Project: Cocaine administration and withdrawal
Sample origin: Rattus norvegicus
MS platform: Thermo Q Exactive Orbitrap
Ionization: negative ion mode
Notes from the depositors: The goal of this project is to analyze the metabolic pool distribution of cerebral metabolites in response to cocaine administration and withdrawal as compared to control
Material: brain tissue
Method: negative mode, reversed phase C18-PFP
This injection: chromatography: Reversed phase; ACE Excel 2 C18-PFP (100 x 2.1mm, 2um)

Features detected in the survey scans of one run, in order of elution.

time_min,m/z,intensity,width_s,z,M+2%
1.37,274.2,1.6e4,2,-,-
1.38,194.1,3.1e4,2,1,5
1.38,521.2,1.8e4,2,-,-
1.38,440.2,8.3e3,2,-,-
1.38,260.3,8.1e3,2,-,-
1.38,340.2,5.5e3,2,-,-
1.38,438.0,3.3e4,2,-,-
1.38,481.2,7.7e3,2,-,-
1.38,190.1,6.8e3,2,-,-
1.38,526.1,5.8e3,3,-,-
1.38,272.2,5.7e3,3,-,-
1.39,155.0,1.6e4,2,1,-
1.39,378.1,1.3e4,2,-,-
1.39,341.2,8.3e3,3,-,-
1.39,472.3,7.9e3,2,-,-
1.39,578.2,6.5e3,2,-,-
1.39,520.0,6.2e3,2,-,-
1.39,399.1,5.9e3,4,-,-
1.39,434.1,5.9e3,2,-,-
1.40,386.1,2.9e4,2,1,-
1.40,587.9,2.7e4,2,1,10
1.40,306.1,8.4e3,2,-,-
1.40,376.4,6.8e3,3,-,-
1.40,423.0,3.4e4,1,1,-
1.40,179.0,3.3e4,2,1,-
1.40,329.1,2.6e4,2,1,-
1.40,417.1,6.1e3,1,1,-
1.41,381.2,2.6e4,2,1,5
1.41,404.2,9.4e3,2,1,-
1.41,298.2,6.7e3,2,-,-
1.41,359.2,5.6e3,2,-,-
1.41,398.0,5.5e3,3,-,-
1.42,528.9,1.8e4,2,1,-
1.42,146.1,7.7e3,2,-,-
1.43,893.0,6.5e3,4,1,-
1.43,380.2,2.1e4,3,-,-
1.43,346.1,1.0e4,2,-,-
1.43,490.1,6.5e3,4,-,-
1.43,302.1,5.6e3,2,-,-
1.43,231.2,5.5e3,2,-,-
1.44,204.1,3.6e4,2,1,22
1.44,290.1,1.0e4,3,-,-
1.44,125.1,8.2e3,2,-,-
1.44,422.3,8.1e3,2,-,-
1.44,160.1,7.0e3,2,-,-
1.45,454.2,2.2e4,2,1,7
1.45,317.2,8.4e3,2,-,-
1.45,622.3,7.2e3,2,-,-
1.45,201.1,6.5e3,2,-,-
1.45,331.2,6.0e3,3,-,-
1.46,224.1,9.9e3,2,-,-
1.46,453.3,1.2e4,2,-,-
1.46,236.1,1.1e4,2,-,-
1.46,506.2,8.6e3,2,1,14
1.46,484.0,8.6e3,3,-,-
1.46,272.1,7.8e3,2,-,-
1.46,389.1,6.2e3,3,-,-
1.46,429.2,5.4e3,2,-,-
1.47,243.2,3.6e4,2,1,-
1.47,440.1,1.5e4,2,-,-
1.47,400.1,1.0e4,3,1,-
1.47,394.1,6.0e3,2,-,-
1.48,465.2,1.7e4,3,1,-
1.48,469.7,8.2e3,2,-,-
1.48,256.2,7.1e3,2,-,-
1.48,238.1,5.4e3,2,-,-
1.49,167.1,2.9e4,3,1,-
1.49,221.1,2.4e4,2,-,-
1.49,324.2,1.7e4,2,1,11
1.49,540.9,1.4e4,2,1,27
1.49,206.1,2.2e4,2,1,-
1.49,419.2,1.8e4,2,-,-
1.49,650.1,1.1e4,2,1,-
1.49,289.1,9.9e3,2,-,-
1.49,848.9,8.3e3,2,-,-
1.49,301.2,7.7e3,2,-,-
1.50,350.1,2.9e4,5,1,14
1.50,216.1,2.6e4,2,1,-
1.50,622.0,2.1e4,2,1,14
1.50,259.2,1.5e4,2,-,-
1.50,302.1,8.3e3,3,-,-
1.50,475.2,7.8e3,2,-,-
1.51,257.2,2.8e4,1,1,-
1.51,274.1,2.0e4,2,-,-
1.51,680.0,1.6e4,3,-,-
1.51,229.2,6.1e3,3,-,-
1.51,700.2,5.6e3,3,-,-
1.52,503.1,1.5e4,2,1,16
1.52,755.8,1.4e4,1,1,-
1.52,476.3,1.3e4,2,-,-
1.52,627.1,1.2e4,3,1,-
1.52,452.2,1.1e4,15,-,-
1.52,606.2,9.2e3,2,1,-
1.52,629.1,8.1e3,2,1,29
1.52,228.1,8.0e3,2,-,-
1.52,305.2,6.7e3,1,-,-
1.52,663.1,5.7e3,1,-,-
1.53,736.1,3.9e4,2,1,12
1.53,451.0,2.1e4,1,-,-
1.53,972.9,1.6e4,2,1,-
1.53,605.0,6.1e3,3,-,-
1.53,835.0,3.5e4,2,1,12
1.53,681.1,1.4e4,3,1,-
1.54,135.0,3.3e4,2,1,-
1.54,542.9,2.9e4,1,1,-
1.54,330.1,2.6e4,2,1,-
1.54,825.0,8.6e3,2,-,-
1.55,534.3,2.1e4,4,-,-
1.55,208.1,1.8e4,2,1,-
1.55,366.1,5.6e3,2,-,-
1.55,557.2,5.6e3,2,-,-
1.56,859.0,2.9e4,2,1,-
1.56,229.0,2.0e4,2,1,-
1.56,420.2,1.7e4,2,1,-
1.56,551.1,9.6e3,2,-,-
1.56,264.1,7.7e3,3,1,-
1.56,986.9,6.7e3,2,-,-
1.56,634.2,5.5e3,3,-,-
1.56,591.2,2.0e4,3,1,18
1.56,713.0,1.2e4,2,-,-
1.56,810.1,1.0e4,2,-,-
1.56,568.2,1.0e4,2,-,-
1.56,997.0,5.8e3,3,-,-
1.56,527.1,5.6e3,1,-,-
1.57,372.2,2.0e4,2,1,-
1.57,378.2,1.5e4,2,-,-
1.57,753.1,1.1e4,2,1,-
1.57,478.1,1.0e4,2,-,-
1.57,393.1,1.0e4,2,-,-
1.57,760.4,8.7e3,3,-,-
1.57,665.1,6.7e3,2,-,-
1.57,712.2,5.5e3,5,-,-
1.58,369.1,2.5e4,2,1,-
1.58,946.0,2.1e4,2,1,22
1.58,663.1,1.1e4,2,-,-
1.58,126.1,9.1e3,2,-,-
1.58,243.1,7.0e3,2,-,-
1.58,364.2,5.6e3,2,-,-
1.59,284.1,3.0e4,3,-,-
1.59,259.2,2.9e4,2,1,-
1.59,824.9,1.4e4,2,1,-
1.59,896.1,1.3e4,4,1,-
1.59,327.8,9.9e3,1,1,-
1.59,694.9,3.5e4,2,1,-
1.59,977.7,2.9e4,2,1,18
1.59,769.0,1.7e4,2,1,24
1.59,316.2,1.5e4,2,-,-
1.59,330.1,1.4e4,3,-,-
1.59,895.8,1.4e4,2,1,20
1.59,650.2,8.4e3,2,-,-
1.59,587.1,8.2e3,2,1,-
1.59,295.1,5.8e3,2,-,-
1.59,288.1,5.5e3,3,-,-
1.60,134.0,1.4e4,2,-,-
1.60,315.2,7.4e3,2,-,-
1.61,383.2,1.8e4,2,-,-
1.61,217.1,6.5e3,2,-,-
1.61,447.2,5.7e3,2,-,-
1.61,876.3,5.4e3,3,-,-
1.62,251.1,2.5e4,2,1,-
1.62,393.0,1.4e4,2,-,-
1.62,435.1,9.0e3,4,-,-
1.62,341.2,6.0e3,2,-,-
1.62,590.1,1.3e4,1,-,-
1.62,436.2,1.2e4,2,-,-
1.62,158.1,1.2e4,2,-,-
1.62,454.2,1.0e4,2,-,-
1.62,419.2,1.0e4,2,-,-
1.62,245.0,9.4e3,3,-,-
1.62,325.2,7.4e3,3,-,-
1.62,445.2,7.4e3,3,1,-
1.63,677.2,1.6e4,2,1,17
1.63,542.2,1.5e4,2,1,-
1.63,618.4,1.1e4,3,-,-
1.64,619.1,2.4e4,2,1,14
1.64,316.2,1.7e4,2,1,-
1.64,434.2,1.0e4,11,-,-
1.64,549.0,9.4e3,1,-,-
1.64,442.2,8.0e3,3,1,-
1.64,137.0,7.9e3,4,-,-
1.64,429.2,7.1e3,2,-,-
1.65,157.1,3.8e4,2,-,-
1.65,484.9,3.3e4,2,1,11
1.65,192.1,2.5e4,2,1,-
1.65,164.1,2.3e4,2,-,-
1.65,650.2,1.5e4,2,-,-
1.65,421.0,1.2e4,2,1,-
1.65,484.2,7.5e3,3,-,-
1.65,300.1,7.3e3,3,-,-
1.66,437.2,2.2e4,2,1,13
1.66,544.1,1.1e4,2,-,-
1.66,488.2,7.0e3,4,-,-
1.66,407.1,6.1e3,2,1,-
1.66,464.2,5.8e3,2,1,-
1.66,532.1,5.4e3,2,-,-
1.66,269.1,1.1e4,2,1,-
1.66,175.1,1.0e4,3,-,-
1.66,520.0,8.3e3,3,1,-
1.66,461.1,5.4e3,4,1,-
1.67,250.1,2.3e4,2,-,-
1.67,160.0,2.1e4,2,-,-
1.67,475.2,2.0e4,2,1,-
1.67,227.2,1.3e4,2,-,-
1.67,955.4,1.0e4,1,-,-
1.67,266.2,7.3e3,2,-,-
1.67,466.2,6.9e3,3,-,-
1.67,350.2,6.3e3,2,-,-
1.67,161.1,5.6e3,4,-,-
1.68,400.2,3.1e4,2,-,-
1.68,259.1,2.2e4,2,-,-
1.68,384.2,6.4e3,3,-,-
1.69,739.0,1.9e4,2,-,-
1.69,635.3,1.0e4,2,1,-
1.69,263.1,8.1e3,3,-,-
1.69,467.1,7.8e3,2,-,-
1.69,395.2,7.4e3,2,1,-
1.70,314.1,3.1e4,3,1,-
1.70,331.1,1.2e4,2,-,-
1.70,229.2,9.3e3,2,-,-
1.70,454.3,5.7e3,4,-,-
1.70,626.3,5.4e3,2,-,-
1.70,257.1,3.6e4,2,-,-
1.70,256.2,1.3e4,4,-,-
1.70,274.2,1.1e4,2,-,-
1.70,125.1,9.3e3,2,-,-
1.70,539.0,8.7e3,2,-,-
1.70,194.1,8.1e3,2,-,-
1.71,258.2,2.0e4,2,-,-
1.71,281.2,1.3e4,2,-,-
1.71,447.2,8.6e3,3,-,-
1.71,545.2,6.3e3,2,1,-
1.71,499.2,5.9e3,2,-,-
1.72,401.2,1.3e4,2,-,-
1.72,221.2,8.2e3,2,-,-
1.73,410.2,2.9e4,2,1,-
1.73,400.1,2.8e4,2,-,-
1.73,854.2,1.4e4,9,1,-
1.73,549.3,1.1e4,2,-,-
1.73,288.1,1.0e4,2,-,-
1.73,383.2,3.1e4,2,1,14
1.73,362.2,1.8e4,2,1,-
1.73,469.2,1.2e4,2,1,-
1.74,514.0,7.8e3,2,-,-
1.74,187.1,5.6e3,2,-,-
1.75,208.1,3.6e4,2,1,-
1.75,535.1,1.7e4,2,1,18
1.75,365.1,1.6e4,2,-,-
1.75,683.8,1.2e4,2,1,-
1.75,547.3,1.1e4,2,1,-
1.75,719.4,9.4e3,2,1,-
1.75,562.2,6.1e3,4,-,-
1.76,541.9,1.1e4,2,1,-
1.76,620.3,6.5e3,2,-,-
1.76,544.1,6.1e3,3,-,-
1.77,313.1,3.3e4,2,-,-
1.77,257.2,1.8e4,2,-,-
1.77,560.1,1.2e4,2,1,-
1.77,252.2,1.1e4,2,-,-
1.77,545.1,9.4e3,2,-,-
1.77,782.3,8.1e3,3,1,-
1.77,467.1,9.7e3,3,-,-
1.77,352.2,7.8e3,2,1,-
1.77,978.7,7.4e3,3,-,-
1.77,522.3,6.0e3,5,-,-
1.77,835.0,5.5e3,3,1,-
1.77,724.2,5.5e3,3,-,-
1.78,661.8,3.3e4,2,1,-
1.78,130.1,2.0e4,2,-,-
1.78,390.1,2.0e4,3,1,21
1.78,684.3,1.7e4,2,1,19
1.78,458.3,1.5e4,2,-,-
1.78,979.1,1.2e4,3,-,-
1.78,593.3,9.6e3,3,1,-
1.78,939.3,8.5e3,2,1,-
1.78,493.0,6.8e3,3,-,-
1.78,751.1,6.2e3,2,1,-
1.78,623.3,5.8e3,2,-,-
1.79,202.1,3.9e4,2,1,-
1.79,900.0,3.6e4,2,-,-
1.79,607.2,3.3e4,2,1,-
1.79,609.3,2.5e4,2,1,11
1.79,258.2,1.5e4,4,-,-
1.79,902.0,1.4e4,2,1,-
1.79,976.9,1.2e4,2,1,-
1.79,551.1,8.5e3,4,-,-
1.79,190.0,7.9e3,2,-,-
1.79,916.0,7.1e3,2,1,-
1.79,705.1,7.0e3,3,-,-
1.79,600.2,6.5e3,3,-,-
1.79,938.2,5.9e3,3,-,-
1.80,971.3,5.8e3,5,1,-
1.82,187.1,1.0e4,2,-,-
1.82,419.2,9.7e3,2,1,-
1.82,153.1,6.5e3,3,-,-
1.82,636.7,5.9e3,3,-,-
1.82,276.2,5.8e3,2,-,-
1.83,443.2,1.7e4,2,1,-
1.83,240.1,6.7e3,2,-,-
1.83,436.2,2.8e4,2,1,-
1.83,593.1,9.7e3,2,1,-
1.84,758.9,2.3e4,2,-,-
1.84,341.0,1.6e4,2,1,10
1.84,270.1,1.4e4,2,-,-
1.84,386.1,7.9e3,2,-,-
1.84,770.1,5.8e3,2,-,-
1.85,304.1,6.2e3,2,-,-
1.86,352.1,3.3e4,2,1,7
1.86,272.1,1.4e4,2,1,-
1.86,309.1,7.8e3,2,1,-
1.86,381.2,5.7e3,3,-,-
1.86,374.1,5.6e3,4,-,-
1.87,530.3,7.0e3,5,-,-
1.87,284.8,3.1e4,1,1,-
1.87,241.0,2.1e4,2,-,-
1.87,356.1,1.4e4,2,-,-
1.87,125.0,8.1e3,2,-,-
1.87,228.1,5.6e3,6,-,-
1.88,499.2,1.7e4,2,1,-
1.88,349.2,7.8e3,5,-,-
1.88,488.2,6.6e3,4,1,-
1.89,414.1,2.1e4,2,1,-
1.89,331.1,1.7e4,2,-,-
1.89,332.2,1.2e4,2,-,-
1.89,296.2,1.1e4,2,-,-
1.89,239.1,9.3e3,2,-,-
1.89,529.2,6.0e3,3,-,-
1.89,664.2,5.7e3,3,1,-
1.89,648.2,5.6e3,6,-,-
1.89,480.2,5.4e3,4,-,-
1.90,540.4,2.5e4,3,1,-
1.90,215.1,2.3e4,2,-,-
1.90,187.1,1.8e4,2,-,-
1.90,491.1,1.8e4,2,1,-
1.90,231.1,1.5e4,2,-,-
1.90,551.2,1.5e4,4,-,-
1.90,714.2,1.5e4,3,-,-
1.90,318.1,1.4e4,2,-,-
1.90,596.3,1.2e4,2,-,-
1.90,344.2,1.2e4,3,-,-
1.90,170.3,1.1e4,2,-,-
1.90,385.3,1.0e4,2,-,-
1.90,542.4,9.6e3,2,1,-
1.90,387.3,9.3e3,2,-,-
1.90,367.3,9.3e3,4,-,-
1.90,597.3,9.2e3,2,-,-
1.90,197.0,7.9e3,3,-,-
1.90,580.3,7.4e3,1,-,-
1.90,154.1,7.3e3,3,-,-
1.90,457.2,7.2e3,2,-,-
1.90,775.1,6.4e3,4,1,-
1.90,386.2,6.0e3,2,-,-
1.90,520.3,6.0e3,4,-,-
1.90,581.2,5.9e3,7,-,-
1.90,256.2,5.9e3,4,-,-
1.90,465.3,5.8e3,5,-,-
1.90,429.3,5.8e3,7,-,-
1.90,688.3,5.6e3,3,-,-
1.90,333.2,5.5e3,3,-,-
1.90,245.1,2.5e4,2,1,-
1.90,560.2,9.6e3,4,-,-
1.90,359.3,8.8e3,3,-,-
1.90,337.1,8.7e3,3,-,-
1.90,315.2,7.8e3,2,-,-
1.90,192.1,7.6e3,3,-,-
1.90,383.2,6.7e3,3,-,-
1.90,364.2,6.4e3,2,-,-
1.90,917.1,6.2e3,3,1,-
1.90,735.4,6.2e3,7,-,-
1.90,384.2,5.7e3,3,-,-
1.90,539.3,5.7e3,3,-,-
1.91,240.2,1.4e4,2,-,-
1.91,360.2,1.3e4,2,-,-
1.91,413.2,9.5e3,5,-,-
1.91,704.5,7.3e3,3,-,-
1.91,377.2,7.1e3,2,-,-
1.91,647.0,7.0e3,3,-,-
1.91,524.3,6.9e3,2,-,-
1.91,858.5,5.9e3,3,1,-
1.91,910.2,5.8e3,3,-,-
1.91,325.2,5.6e3,3,-,-
1.92,738.0,1.1e4,2,1,-
1.92,308.1,1.1e4,2,-,-
1.92,210.1,9.6e3,4,-,-
1.92,572.2,9.6e3,2,-,-
1.92,328.3,9.1e3,3,-,-
1.92,691.2,8.3e3,3,-,-
1.92,924.4,7.9e3,3,-,-
1.92,736.0,7.8e3,3,1,-
1.92,298.2,6.9e3,3,-,-
1.92,389.2,6.8e3,3,-,-
1.92,902.1,6.6e3,4,-,-
1.92,723.1,6.6e3,3,-,-
1.92,523.3,6.5e3,3,-,-
1.92,900.7,6.4e3,2,-,-
1.92,754.3,5.8e3,4,-,-
1.92,942.7,5.5e3,2,-,-
1.92,516.3,2.9e4,2,1,25
1.92,147.1,1.7e4,2,-,-
1.92,322.1,1.4e4,2,1,-
1.92,330.0,1.4e4,2,-,-
